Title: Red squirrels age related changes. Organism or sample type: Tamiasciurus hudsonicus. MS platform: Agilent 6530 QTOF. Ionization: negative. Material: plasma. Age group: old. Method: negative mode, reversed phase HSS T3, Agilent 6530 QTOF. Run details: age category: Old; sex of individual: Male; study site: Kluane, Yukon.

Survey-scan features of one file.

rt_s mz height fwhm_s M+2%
30 174.956 1.7e4 4 -
31 158.978 7.2e4 3 15
31 272.959 2.9e4 3 -
32 226.966 3.5e4 2 15
32 294.953 2.9e4 3 -
32 362.941 4.7e4 3 18
32 430.928 1.9e4 3 -
32 498.916 1.5e4 3 -
32 566.904 1.5e4 3 -
33 248.960 1.6e5 3 2
33 316.948 1.5e5 3 -
33 452.924 1.2e5 3 3
33 384.936 1.2e5 3 -
33 588.899 1.1e5 3 -
33 520.911 1.1e5 3 3
33 656.886 7.6e4 2 -
33 180.972 6.6e4 3 -
33 724.874 6.5e4 3 -
33 792.862 5.4e4 2 -
33 604.873 1.4e4 3 -
33 112.986 3.0e5 3 -
34 102.957 6.0e4 2 -
34 238.931 4.9e4 3 -
34 306.919 4.8e4 3 -
34 296.890 3.1e4 2 -
34 374.906 2.9e4 2 -
34 442.893 2.3e4 2 -
34 298.887 2.1e4 2 -
34 364.877 1.9e4 2 -
34 104.954 1.9e4 2 -
34 510.881 1.8e4 2 -
34 240.928 1.7e4 3 -
34 308.916 1.6e4 2 -
34 170.944 1.5e4 4 -
34 366.874 1.3e4 2 -
35 286.861 3.3e4 3 -
35 288.858 2.8e4 3 -
35 228.903 2.1e4 2 -
35 92.928 5.2e4 3 -
35 94.925 3.3e4 3 -
35 278.830 3.2e4 3 -
35 276.833 2.4e4 3 -
35 218.874 1.5e4 3 -
35 220.871 1.5e4 3 -
35 280.827 1.4e4 3 -
36 268.801 2.7e4 3 -
36 270.798 1.8e4 3 -
36 266.804 1.8e4 3 -
36 152.883 1.4e4 3 -
36 150.886 1.4e4 3 -
38 268.759 3.4e4 3 -
38 195.008 2.5e4 3 -
38 270.756 2.2e4 3 -
38 61.957 2.1e4 2 -
38 266.762 2.0e4 3 -
38 214.991 3.3e6 3 35
38 219.000 3.5e4 3 -
38 174.047 2.1e4 3 -
38 210.800 1.7e4 4 -
38 326.719 1.4e4 3 -
39 134.990 2.9e5 3 1
39 315.053 3.1e4 3 -
39 152.843 2.2e4 4 -
39 150.846 2.2e4 4 -
40 156.995 5.9e4 3 -
40 130.022 1.5e4 3 -
40 184.980 2.4e4 3 -
40 118.996 1.8e4 3 -
40 149.004 1.7e4 3 -
42 94.925 1.7e4 4 -
42 268.801 1.3e4 2 -
42 92.929 2.5e4 4 -
42 116.035 1.8e4 4 -
42 150.886 1.5e4 4 -
42 152.884 1.5e4 4 -
43 145.015 1.6e5 4 -
43 197.808 6.1e4 5 -
43 101.025 2.8e4 4 -
43 170.990 2.1e4 3 -
43 202.975 1.6e4 4 -
43 195.811 5.1e4 5 -
43 270.961 4.5e4 5 -
43 199.805 3.1e4 5 21
43 328.919 2.0e4 5 -
43 272.958 1.6e4 5 -
43 330.917 1.3e4 5 -
44 663.000 2.3e4 3 10
44 855.030 1.9e4 2 -
44 877.012 1.5e4 2 -
45 191.020 1.4e6 4 -
45 405.031 1.9e5 3 4
45 248.979 8.3e4 4 33
45 427.012 7.2e4 4 4
45 641.022 4.1e4 3 9
45 448.994 3.5e4 4 6
45 111.009 3.3e4 4 -
46 279.039 1.8e4 7 -
47 147.029 2.1e4 3 -
47 151.007 1.4e4 4 -
50 173.009 6.4e4 6 -
50 146.983 5.5e4 6 32
50 129.020 1.6e4 4 -
50 208.974 1.4e4 8 -
51 201.037 9.5e4 5 -
51 269.087 6.6e4 5 3
51 125.001 3.9e4 5 -
51 126.998 1.6e4 4 -
51 89.025 6.8e5 4 1
51 179.055 5.1e4 4 -
51 187.041 3.3e4 5 -
53 308.098 2.9e4 4 6
53 185.994 2.4e4 4 -
53 240.048 2.3e4 4 -
53 128.035 3.1e5 4 -
53 257.076 1.4e4 3 -
56 145.014 4.3e4 6 -
56 279.038 2.2e4 5 -
56 243.061 2.0e4 4 -
58 205.035 2.6e4 4 -
59 189.040 9.2e4 4 -
59 115.004 2.8e4 3 -
59 89.025 5.0e5 4 1
59 201.038 7.0e4 5 -
59 187.041 1.8e4 4 -
60 133.050 2.7e4 5 -
60 125.001 1.7e4 5 -
60 167.020 4.3e4 5 -
61 135.019 6.4e4 3 -
61 303.038 2.1e4 3 -
62 248.979 1.9e4 5 36
63 191.020 9.3e5 5 2
63 405.029 6.3e4 4 5
63 111.009 2.3e4 5 -
63 427.011 1.6e4 4 -
63 310.969 2.9e4 5 7
63 288.987 1.5e4 5 -
66 135.031 5.2e4 4 -
67 117.019 4.9e4 5 -
73 128.035 8.7e4 5 -
78 151.025 1.2e5 7 1
80 180.066 9.6e4 5 1
80 424.135 1.6e4 4 5
80 383.122 1.5e4 4 -
81 279.039 1.0e5 6 32
81 117.019 5.2e4 5 -
83 243.061 1.6e4 7 -
83 229.069 2.5e4 6 -
83 347.109 1.7e4 4 -
84 189.040 3.1e4 6 -
85 161.044 3.9e4 6 4
91 207.087 7.2e4 4 -
92 215.034 2.1e4 14 -
92 117.019 1.5e4 5 -
93 103.040 5.3e4 5 1
93 171.027 1.5e4 16 -
93 393.102 1.3e4 20 -
97 130.087 7.3e4 10 1
103 129.060 6.7e4 10 -
107 325.032 1.5e4 40 -
109 207.086 1.4e4 4 -
109 371.121 1.5e4 5 5
111 142.050 3.1e4 6 -
112 410.132 3.0e4 6 5
112 267.074 7.8e5 9 2
112 535.156 4.8e5 5 5
112 303.050 1.3e5 11 31
112 557.137 5.9e4 7 6
112 825.217 3.2e4 5 12
112 365.041 2.2e4 16 7
112 550.165 1.7e4 4 6
112 96.960 1.5e4 50 -
112 818.246 1.4e4 3 9
112 803.235 1.4e4 3 9
114 335.061 2.7e4 18 -
118 365.019 3.0e4 6 9
119 232.976 2.1e4 7 6
133 142.050 4.2e4 4 -
134 207.076 1.5e4 10 -
138 167.047 5.1e4 11 -
141 115.040 8.2e4 15 -
150 131.034 1.5e4 5 -
150 232.058 2.2e4 9 3
154 188.986 8.0e5 8 5
154 164.071 2.4e5 8 1
155 400.962 3.1e4 6 12
156 117.055 1.4e4 12 -
179 117.056 4.5e4 13 -
180 461.094 3.8e4 7 5
188 172.991 2.5e5 6 5
203 218.103 9.6e4 4 2
216 461.094 3.6e4 5 5
217 117.056 6.3e4 12 -
220 203.082 5.2e5 7 29
220 407.173 1.6e5 6 60
220 429.154 4.2e4 7 62
220 239.059 3.4e4 7 68
220 411.163 1.7e4 6 -
220 261.041 1.7e4 8 54
221 145.050 5.0e4 5 -
222 271.070 1.8e4 10 33
236 181.050 5.2e4 6 -
238 203.001 3.1e4 5 6
242 156.066 1.5e4 9 -
246 285.062 8.1e5 14 2
246 571.133 4.2e5 4 6
246 593.113 5.6e4 5 11
246 307.043 3.3e4 16 -
247 258.992 2.0e5 30 6
261 269.067 8.4e4 12 3
268 129.056 3.2e5 8 1
268 197.043 1.4e4 10 -
277 242.997 5.0e4 23 6
292 129.056 4.0e5 9 1
293 330.096 1.5e4 8 4
295 178.051 5.6e5 8 1
295 357.109 3.5e4 6 4
295 379.091 2.1e4 7 5
295 338.893 1.7e4 7 85
295 214.027 1.3e4 8 38
296 246.038 1.6e4 10 2
308 273.008 5.0e4 21 -
311 137.024 1.4e4 12 -
311 355.067 2.2e4 5 4
327 137.037 2.7e4 6 -
327 205.025 1.7e4 7 -
339 131.071 5.8e4 6 1
345 212.979 7.5e4 7 1
345 192.066 3.1e4 6 -
346 168.989 4.8e4 6 -
346 299.077 2.4e4 9 -
352 159.066 1.6e4 9 -
354 165.019 2.9e4 5 -
372 510.156 2.5e4 7 10
389 361.130 2.0e4 6 5
393 131.071 2.0e4 8 -
396 249.088 1.6e4 6 -
399 165.055 1.1e5 6 1
404 345.134 3.0e4 7 4
410 283.083 1.5e4 7 3
430 199.007 3.4e4 7 -
434 165.055 6.3e4 6 -
434 211.061 1.4e4 6 -
440 172.098 3.1e4 6 -
453 345.135 9.6e4 5 4
454 204.066 1.4e4 6 2
460 217.108 3.8e4 6 2
472 206.082 3.5e4 6 3
475 273.007 1.4e4 7 8
480 295.082 6.0e4 6 3
486 245.093 3.6e4 6 -
489 112.986 1.5e4 221 -
500 259.119 3.3e4 6 3
504 137.024 1.7e4 10 -
507 173.081 4.2e4 5 2
518 505.976 1.4e4 7 -
518 382.115 2.6e4 8 -
519 691.278 2.4e6 5 12
519 345.135 1.5e6 7 3
519 713.260 2.1e5 6 11
519 691.501 1.8e5 4 -
520 381.111 1.3e5 8 -
520 383.109 4.4e4 8 -
520 521.239 1.4e4 6 9
522 413.122 3.6e4 10 -
524 245.139 2.4e4 4 2
526 204.066 2.3e4 5 -
528 311.093 6.6e4 5 -
544 347.151 2.5e5 5 3
544 695.308 4.2e4 4 12
544 383.127 3.3e4 5 34
544 415.138 2.0e4 6 -
573 309.077 2.6e4 7 4
580 185.082 4.1e4 5 2
581 793.859 1.4e4 5 -
582 175.097 7.4e4 6 2
584 743.336 2.7e4 5 -
584 491.156 1.7e4 5 6
619 145.087 1.4e4 6 -
638 203.129 8.7e4 5 1
639 179.035 2.6e4 6 -
642 473.147 2.1e5 5 5
652 644.207 1.4e4 9 -
657 187.098 2.4e5 5 2
657 209.079 1.9e4 6 -
668 245.139 1.9e4 5 -
674 203.129 7.0e4 5 1
683 309.102 2.6e5 6 6
683 331.083 1.4e4 7 7
700 829.306 1.4e5 6 -
700 840.297 1.8e4 6 -
705 509.239 2.4e4 5 14
715 159.102 2.9e4 5 -
720 273.171 2.4e4 6 -
721 243.124 1.7e4 9 -
722 359.129 1.4e4 4 -
729 155.071 2.4e4 6 -
735 157.087 3.8e4 9 -
737 527.250 3.6e4 5 7
739 199.097 1.9e4 5 -
748 527.250 1.3e4 5 13
757 345.156 2.2e4 6 5
763 751.255 6.4e4 11 -
766 507.224 2.1e4 5 -
768 423.203 2.7e4 5 5
768 413.173 1.7e4 5 36
771 511.255 1.6e4 5 10
787 511.256 2.7e4 5 11
788 507.224 1.5e4 5 -
790 385.187 2.2e4 5 10
797 159.102 4.3e4 6 -
815 229.144 3.8e4 5 -
815 395.163 1.7e4 5 35
819 513.271 1.9e4 7 8
824 185.118 3.3e4 5 -
832 493.245 1.9e4 5 12
840 513.271 3.4e4 5 6
842 407.208 1.9e5 5 6
842 397.179 9.6e4 5 35
843 689.302 1.4e4 8 -
846 687.287 2.0e4 8 -
847 493.245 7.0e4 5 7
849 157.087 3.8e5 5 1
849 225.074 2.3e4 6 -
857 359.171 3.1e4 6 -
861 689.303 3.1e4 7 10
869 514.284 1.6e4 8 -
890 511.255 3.3e4 5 -
893 653.355 2.1e4 5 11
902 511.255 2.8e4 6 -
904 183.102 1.5e4 10 -
908 513.270 3.8e4 6 6
912 229.145 1.7e6 6 2
912 459.297 7.6e4 5 5
912 265.121 5.8e4 5 33
912 389.987 4.8e4 5 94
912 129.092 3.2e4 6 -
912 287.103 1.6e4 7 -
912 393.981 1.4e4 5 12
913 297.132 5.8e4 8 2
913 481.278 5.6e4 6 10
913 354.010 2.8e4 6 63
913 197.808 1.4e4 5 -
919 360.239 1.7e4 6 4
936 513.271 2.5e4 5 -
947 511.256 2.1e4 6 -
949 291.066 2.3e4 7 -
951 317.161 1.4e4 5 4
955 513.270 2.8e4 17 -
962 511.255 1.9e4 5 -
963 185.118 5.0e5 5 1
963 253.106 2.2e4 6 -
963 393.226 1.4e4 4 -
963 371.244 1.3e4 4 -
963 307.061 1.1e5 21 -
963 497.275 1.8e4 5 12
971 257.176 6.7e4 5 2
971 511.256 7.2e4 5 -
972 497.276 3.8e4 5 6
972 514.282 1.6e4 11 10
981 491.302 3.0e4 5 -
989 493.245 1.4e4 5 -
991 187.134 1.7e4 5 -
997 431.172 1.9e4 5 -
1000 511.256 1.9e4 5 14
1000 415.198 1.4e4 5 7
1002 299.186 5.9e4 4 3
1009 637.360 3.8e4 5 9
1012 255.160 3.5e4 5 -
1013 257.175 1.9e4 5 -
1016 329.233 1.9e4 5 -
1020 343.177 1.5e5 5 3
1026 285.207 4.1e4 5 3
1027 185.118 7.5e4 8 1
1034 301.202 1.9e5 5 2
1034 323.184 1.9e4 4 5
1037 319.176 2.0e4 5 5
1038 512.269 2.3e4 9 -
1041 213.149 2.1e4 5 -
1048 644.308 1.7e4 5 11
1049 187.134 4.6e5 5 1
1049 255.121 2.2e4 6 3
1052 194.082 4.9e4 6 1
1054 293.176 2.7e4 5 3
1057 287.223 3.4e5 5 2
1057 323.199 2.1e4 5 33
1057 355.210 2.0e4 5 -
1061 511.256 2.0e4 5 -
1064 495.260 3.1e4 5 10
1070 525.270 1.6e4 6 22
1071 491.301 1.8e4 5 -
1074 495.260 1.4e4 5 17
1080 527.287 1.5e4 7 9
1081 551.323 2.7e4 5 9
1086 673.308 2.8e4 8 10
1097 213.149 3.3e4 5 3
1099 498.289 1.4e4 9 -
1102 671.292 1.4e4 23 -
1104 660.168 2.9e4 6 11
1106 285.206 1.9e4 5 -
1109 690.317 2.5e4 39 -
